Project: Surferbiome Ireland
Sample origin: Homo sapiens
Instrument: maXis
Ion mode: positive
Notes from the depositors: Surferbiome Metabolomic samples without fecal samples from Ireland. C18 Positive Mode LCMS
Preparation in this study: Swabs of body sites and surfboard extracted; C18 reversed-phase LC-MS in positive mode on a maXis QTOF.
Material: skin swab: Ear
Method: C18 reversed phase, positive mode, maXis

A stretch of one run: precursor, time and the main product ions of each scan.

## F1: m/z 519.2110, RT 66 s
343.169 169
338.099 171
337.104 509
313.135 174
282.110 155
271.049 153
259.044 185
239.080 187
233.083 217
224.098 153
206.093 155
205.098 999
188.070 750
146.060 174

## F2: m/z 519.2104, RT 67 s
475.289 205
439.259 181
385.190 184
377.099 178
363.069 184
337.104 779
235.955 211
206.105 175
205.096 999
189.070 224
188.071 779
159.080 215
116.074 202
95.018 181

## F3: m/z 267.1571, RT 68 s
267.159 999
261.767 342
228.107 445
201.975 308
200.067 394
195.124 314
192.106 291
187.068 337
166.006 331
138.123 354
136.056 320
131.087 434
129.089 388
85.107 371

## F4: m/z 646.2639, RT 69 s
557.274 223
503.193 202
367.140 209
338.109 287
337.105 705
333.179 283
332.147 230
316.129 471
315.122 879
304.150 237
226.136 216
223.097 220
150.062 276
149.060 999

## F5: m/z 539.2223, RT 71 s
378.142 162
365.143 203
338.112 436
337.105 999
328.234 176
261.102 198
235.958 176
233.103 176
226.118 227
225.111 433
221.089 200
201.075 160
190.896 195
105.086 171

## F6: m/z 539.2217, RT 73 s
373.092 151
365.137 112
362.082 105
345.102 135
338.107 207
337.105 999
337.040 124
321.114 106
297.119 110
257.070 131
239.034 115
225.107 159
225.076 97
145.048 105

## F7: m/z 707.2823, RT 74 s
644.113 253
516.067 128
426.143 165
410.068 145
403.134 119
366.137 288
365.135 999
363.176 171
357.038 232
354.668 157
333.103 134
279.054 151
253.903 136
252.998 148

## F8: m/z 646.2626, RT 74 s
485.090 217
386.120 203
366.139 206
337.106 999
332.145 316
329.149 199
329.023 213
315.123 402
299.144 220
255.070 210
201.047 231
201.016 199
183.103 263
149.060 889

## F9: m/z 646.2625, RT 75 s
610.146 339
546.561 333
492.067 380
393.151 404
337.103 963
332.159 583
319.982 333
315.123 975
314.170 387
275.053 357
201.058 309
150.062 993
149.082 327
149.059 999

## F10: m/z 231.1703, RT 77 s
215.092 879
212.119 959
210.066 906
209.076 999
202.099 932
197.111 866
179.114 919
170.078 906
167.114 866
147.961 972
127.077 839
119.091 919
99.080 853
88.038 972

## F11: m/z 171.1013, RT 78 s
171.099 999
157.018 483
155.106 508
153.091 641
152.032 383
142.123 500
128.030 433
116.074 441
115.035 375
113.061 649
110.030 450
109.066 475
99.044 491
93.066 524

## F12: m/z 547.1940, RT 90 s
407.059 24
376.995 23
339.104 36
338.155 36
338.108 182
337.763 23
337.105 999
306.717 23
305.183 25
255.130 24
233.148 24
233.079 119
188.079 26
152.069 25

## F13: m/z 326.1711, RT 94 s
326.170 999
310.033 207
292.062 184
280.177 325
220.176 194
217.084 217
195.140 217
182.157 214
181.152 194
174.991 197
156.080 220
153.092 214
151.102 200
139.047 194

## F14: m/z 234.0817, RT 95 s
227.087 453
217.134 478
215.234 604
205.100 453
199.109 504
197.114 554
190.130 999
181.083 504
159.072 613
158.088 504
155.074 638
133.100 445
129.062 470
105.033 579

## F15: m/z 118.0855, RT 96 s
118.086 999
102.058 38
99.046 83

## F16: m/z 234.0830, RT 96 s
234.080 999
232.196 351
219.154 368
211.044 340
207.083 285
201.151 307
199.098 626
199.028 307
191.135 313
153.092 313
137.094 285
135.077 318
115.110 280
97.066 324

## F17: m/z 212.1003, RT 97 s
195.101 52
194.131 34
168.949 37
150.941 37
150.064 73
149.060 999
137.057 34
123.043 42
121.100 35
111.081 40
106.037 51
105.034 241
89.061 39
85.936 43

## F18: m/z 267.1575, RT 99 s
250.092 666
249.084 574
228.050 827
209.156 586
207.135 597
190.086 930
183.103 735
179.178 597
179.019 574
160.993 643
153.053 930
152.068 723
126.047 999
121.109 586

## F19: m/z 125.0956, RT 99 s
125.099 999
109.029 270
108.093 362
107.088 316
106.988 172
103.022 436
97.062 316
85.013 57
84.961 350

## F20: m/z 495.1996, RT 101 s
345.168 90
338.110 329
337.103 999
337.043 93
313.142 83
294.107 77
285.129 77
254.143 76
186.087 89
185.080 214
173.152 82
171.097 84
167.069 79
116.044 87

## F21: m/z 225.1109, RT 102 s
225.110 999
217.070 156
209.191 141
207.140 200
179.085 114
165.057 118
143.094 118
134.985 120
127.111 133
123.079 147
111.081 137
105.030 204
101.060 135
95.086 116

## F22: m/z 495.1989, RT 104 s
482.441 89
369.113 94
341.107 95
338.106 283
337.163 91
337.104 999
311.117 90
283.150 106
225.115 91
185.079 255
184.994 97
167.081 86
149.081 103
101.062 93

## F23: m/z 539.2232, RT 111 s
365.135 119
339.109 62
338.112 164
337.177 54
337.104 999
284.060 58
283.122 55
243.117 59
226.139 73
225.111 295
223.098 76
198.112 60
167.106 56
149.060 71

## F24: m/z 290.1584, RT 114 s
290.161 652
282.103 353
247.122 347
218.072 379
165.056 742
151.036 390
149.061 337
144.104 342
139.039 999
132.081 374
130.053 791
123.044 903
105.033 363
88.109 342

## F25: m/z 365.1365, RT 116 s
365.138 999
268.167 107
260.088 89
244.163 98
239.129 95
214.876 101
214.107 86
184.069 97
167.142 97
167.070 103
166.087 94
165.080 149
135.079 86
123.041 99

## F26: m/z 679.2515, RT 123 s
527.783 90
462.129 87
423.110 83
367.152 150
366.139 311
365.136 999
363.990 83
338.106 191
337.105 867
335.050 83
327.183 90
311.024 76
298.068 93
243.100 92

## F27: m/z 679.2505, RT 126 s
584.895 54
440.159 48
392.151 54
377.126 47
366.141 260
365.136 999
350.183 47
346.125 67
338.107 158
337.106 683
220.020 51
201.125 60
198.087 53
81.874 55

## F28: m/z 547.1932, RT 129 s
377.076 56
365.132 97
346.162 66
339.101 59
338.110 204
337.105 999
328.086 56
285.171 137
249.107 64
241.205 69
233.074 88
215.150 56
202.147 62
106.050 56

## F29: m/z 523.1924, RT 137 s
361.193 50
339.142 53
339.110 68
338.110 248
337.105 999
300.262 58
295.167 54
283.147 69
254.873 53
251.129 63
229.075 58
209.080 193
195.101 87
147.083 50

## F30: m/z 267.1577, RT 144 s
267.156 999
249.137 193
231.133 210
221.059 185
209.114 231
191.110 269
189.127 295
179.109 271
175.128 191
163.113 210
161.083 185
111.114 191
109.064 204
97.064 285

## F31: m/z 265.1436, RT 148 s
265.141 999
257.150 162
249.149 242
247.136 287
247.094 155
229.144 228
216.043 155
213.124 237
199.066 157
184.059 153
173.137 153
170.106 201
125.094 148
86.100 146

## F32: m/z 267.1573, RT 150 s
267.157 999
251.179 286
249.148 395
249.115 350
245.077 370
236.126 294
233.159 306
231.126 367
209.076 427
198.042 278
190.100 330
187.105 282
175.103 318
109.072 326

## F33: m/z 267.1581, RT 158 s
267.157 999
251.126 115
250.117 177
249.143 271
249.111 622
232.125 184
231.125 400
213.113 349
195.102 114
189.090 108
187.078 119
185.129 112
161.098 130
111.082 142

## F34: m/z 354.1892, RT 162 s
354.189 999
337.200 122
337.172 113
337.033 113
277.108 119
274.141 188
243.145 115
237.080 129
205.116 131
183.106 122
165.096 113
159.102 140
125.061 119
91.053 124

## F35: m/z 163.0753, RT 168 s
163.073 999
146.079 191
131.045 172
129.074 184
123.080 181
115.078 206
107.865 148
106.036 117
105.035 375
103.050 212
91.057 135

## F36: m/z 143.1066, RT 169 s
143.109 999
125.099 610
125.058 235
121.968 207
106.032 197
101.072 317
98.103 255
97.100 937
85.066 413

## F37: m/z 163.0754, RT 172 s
163.078 999
147.032 119
138.034 180
132.969 153
131.087 159
131.056 252
112.964 122
106.034 98
105.034 724
99.046 162
97.029 113
95.082 159
90.957 214

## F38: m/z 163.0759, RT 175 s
163.074 999
151.077 254
131.078 198
131.055 226
121.065 238
119.048 218
116.048 270
107.074 297
105.032 638
101.098 234
94.073 210
93.069 174
89.060 218
84.958 186

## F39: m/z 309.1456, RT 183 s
309.146 999
307.152 193
307.113 35
291.132 85
211.164 43
155.106 40
149.094 48
140.063 34
139.050 83
137.097 47
107.085 37
101.062 52
99.078 43
95.085 47

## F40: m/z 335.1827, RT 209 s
335.182 999
333.159 141
316.159 86
238.131 71
222.077 140
211.073 75
181.052 98
176.071 135
150.063 219
149.059 159
130.062 95
121.102 120
95.047 91
89.059 72

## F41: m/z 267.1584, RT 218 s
267.159 999
248.208 249
232.139 269
231.140 259
209.115 322
189.170 229
183.101 607
179.098 239
161.093 342
159.077 229
133.097 236
105.033 226
97.105 229
85.041 239

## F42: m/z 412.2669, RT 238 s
412.265 999
410.255 181
394.258 118
393.265 110
378.232 81
377.233 111
357.213 94
267.158 91
212.100 134
197.178 74
183.102 93
143.105 83
127.112 102
119.089 93

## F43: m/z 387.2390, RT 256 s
387.239 999
385.249 318
371.211 234
370.229 192
369.230 321
367.249 194
354.264 194
350.236 175
340.280 173
261.225 218
245.138 208
189.114 251
143.106 206
125.095 272

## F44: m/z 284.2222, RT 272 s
284.219 999
274.147 238
267.191 461
265.216 278
209.195 230
177.125 241
150.097 238
137.132 238
133.099 267
131.005 249
127.163 282
121.065 256
81.068 227
76.039 611

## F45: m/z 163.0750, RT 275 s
163.074 999
145.069 82
143.998 181
127.042 110
123.046 137
106.034 128
105.034 530

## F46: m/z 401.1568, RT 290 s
401.158 999
399.141 59
365.266 57
349.209 134
261.108 66
238.156 60
211.129 71
208.134 60
155.104 92
140.113 61
139.073 70
129.062 62
101.074 68
99.080 101

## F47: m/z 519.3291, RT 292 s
519.325 999
517.313 469
517.287 189
516.317 124
502.306 144
501.323 135
499.325 155
485.316 124
485.241 140
483.319 139
403.211 138
269.143 127
227.130 241
143.108 147

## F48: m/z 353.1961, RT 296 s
351.214 103
351.173 55
317.198 48
292.170 51
291.158 117
267.162 72
211.096 89
195.104 47
187.133 537
153.091 61
150.064 112
149.059 999
127.115 49
105.031 78

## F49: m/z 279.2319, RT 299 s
279.232 999
270.134 328
261.220 369
218.108 460
205.102 286
163.112 282
161.062 265
159.117 307
125.058 290
123.113 299
123.077 290
109.102 377
105.070 265
95.087 576

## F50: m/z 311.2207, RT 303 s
311.219 952
309.205 478
295.226 483
293.213 388
292.215 365
277.210 436
275.202 999
163.114 592
133.099 587
127.106 346
109.102 530
107.087 374
105.072 379
83.085 341

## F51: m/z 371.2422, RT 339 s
371.242 825
369.231 612
352.217 399
337.235 460
329.835 370
319.230 376
297.242 393
291.200 791
223.205 393
211.142 404
193.154 415
189.123 410
149.061 999
122.115 466

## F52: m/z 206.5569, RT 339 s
198.014 216
197.015 168
191.138 175
189.164 190
188.077 227
179.001 209
165.121 310
163.002 294
156.009 134
149.095 205
105.032 999
97.103 216
97.060 153
81.072 194

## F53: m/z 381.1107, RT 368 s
381.110 999
379.257 169
299.237 160
215.165 160
205.154 175
193.119 196
187.005 199
164.109 214
159.118 265
135.079 160
130.054 202
128.066 162
109.095 232
97.097 175

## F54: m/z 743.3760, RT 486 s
741.528 150
740.564 106
738.974 83
559.416 73
466.355 75
431.258 105
430.265 291
429.262 564
365.130 155
348.927 76
338.107 187
337.104 999
186.125 76
133.082 92

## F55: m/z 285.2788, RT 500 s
285.276 999
261.895 206
246.027 249
244.237 206
243.227 187
242.293 268
221.195 183
215.202 229
201.184 183
173.150 225
157.118 206
156.836 245
150.053 218
139.098 249

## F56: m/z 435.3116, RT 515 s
433.333 90
421.349 67
270.253 175
269.247 999
255.232 79
239.150 52
197.190 44
168.859 52
150.063 126
149.091 42
149.060 605
136.079 42
133.095 48
105.032 75

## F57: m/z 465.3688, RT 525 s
465.372 999
463.357 117
449.323 61
447.397 73
284.268 190
283.264 382
269.243 120
189.164 57
164.080 57
163.075 371
151.088 65
149.059 361
105.033 144
99.042 65

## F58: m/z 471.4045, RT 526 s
471.404 999
469.483 96
469.388 132
453.492 23
261.164 20
249.115 22
206.765 23
201.177 22
178.167 21
167.120 29
167.102 24
149.128 25
149.090 32
123.126 21

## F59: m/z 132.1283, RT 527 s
132.128 999
118.994 74
116.994 49
115.988 66
111.983 69
101.027 98
100.030 93
99.104 58
87.118 73
86.113 701
85.089 73
81.086 94
79.099 64
77.998 85

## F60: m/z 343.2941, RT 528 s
341.404 262
341.358 168
270.944 168
266.034 142
229.195 189
211.222 181
164.143 165
163.143 999
141.038 165
119.133 163
105.076 393
99.084 150
98.064 194
91.088 189

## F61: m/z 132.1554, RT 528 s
132.156 999
116.012 62
113.126 69
112.065 86
100.047 101
84.971 54
81.017 74

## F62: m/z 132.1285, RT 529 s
132.128 999
113.116 68
87.119 72
86.113 393
74.969 57

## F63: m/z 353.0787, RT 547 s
353.081 433
351.211 999
351.125 281
337.281 300
293.174 262
291.272 295
267.270 252
257.195 281
253.865 309
243.086 309
160.087 314
157.088 276
135.084 319
113.076 276

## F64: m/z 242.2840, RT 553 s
242.282 999
240.240 22
236.227 22
225.189 78
224.173 38
205.120 70
203.906 54
199.110 97
187.108 60
176.073 51
163.116 36
153.087 102
126.087 63
99.875 43

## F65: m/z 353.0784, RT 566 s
351.220 999
351.188 477
351.108 605
335.302 586
335.243 578
326.281 779
261.063 486
218.913 541
216.926 440
203.058 541
195.124 999
173.155 486
152.093 596
123.161 440

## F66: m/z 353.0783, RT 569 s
353.082 999
351.214 688
351.126 503
334.308 370
334.215 404
333.212 344
311.238 364
284.120 370
199.132 351
182.963 337
171.139 390
151.095 404
149.073 384
90.974 384

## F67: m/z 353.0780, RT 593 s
353.079 999
351.211 640
351.121 181
350.227 205
319.210 191
307.242 188
271.160 168
226.951 546
217.087 161
216.918 171
215.071 181
211.040 248
204.127 201
151.092 191

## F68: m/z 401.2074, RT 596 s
399.319 731
366.205 746
362.161 701
310.359 999
310.306 731
303.142 865
292.117 940
279.150 835
254.147 954
240.237 761
239.123 865
235.098 954
205.100 656
124.087 686

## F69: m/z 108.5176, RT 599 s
99.014 265
98.971 55
98.941 207
98.013 234
96.015 182
90.947 173
90.124 28
89.940 182
88.002 284
87.084 83
87.060 43
87.032 96
87.005 999
78.007 182

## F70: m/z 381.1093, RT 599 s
381.107 999
366.090 351
339.797 364
332.211 419
331.223 358
323.844 382
312.828 493
268.799 456
260.816 345
259.184 450
248.831 401
223.112 364
220.932 358
158.929 395

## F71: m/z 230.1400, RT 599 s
230.138 999
221.896 158
210.885 158
194.863 158
189.057 158
184.121 192
175.117 200
172.961 160
166.944 171
165.026 166
134.032 171
105.058 176
100.047 174
84.956 181
